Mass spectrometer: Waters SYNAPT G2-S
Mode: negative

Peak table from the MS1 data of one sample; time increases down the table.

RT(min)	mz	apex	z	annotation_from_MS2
7.49	441.211	7.8e3	-
7.49	477.260	5.7e3	-
7.54	512.267	3.3e4	1	C26H43NO7S [M-H]-
7.54	395.206	1.3e4	1
7.54	471.258	1.2e4	1
7.54	227.129	1.1e4	-
7.54	371.206	1.8e3	-
7.54	463.193	1.8e3	1
7.62	253.143	5.2e3	-
7.62	551.303	4.8e3	-
7.74	325.183	1.3e4	1	C18H29O3S-
7.74	293.178	6.9e3	1
7.88	397.221	1.4e4	1
7.88	465.208	2.0e3	-
8.15	447.237	9.4e3	-
8.21	330.948	1.1e4	-
8.28	343.248	2.0e3	-
8.34	315.254	3.3e3	-
8.48	573.180	2.0e3	-
9.14	299.258	1.2e4	1
9.14	339.199	9.0e3	1
9.14	265.147	2.5e3	-
9.14	367.245	2.3e3	-
9.28	311.201	3.2e4	-	C21H27O2-
9.28	297.243	1.8e3	1
9.41	307.194	1.9e3	1
9.55	116.929	1.8e4	-
9.55	194.905	2.3e3	-
9.55	117.929	2.3e3	-
9.55	337.204	2.0e3	1
9.61	327.126	2.2e4	-
9.61	299.258	2.0e3	-
9.61	274.885	1.8e3	1
9.83	100.934	5.9e3	-
9.97	144.923	3.9e3	-
10.16	355.157	6.3e3	1
10.22	265.147	2.6e4	1
10.36	297.152	3.7e3	1
10.69	409.310	9.5e3	-
10.77	383.189	4.9e3	1
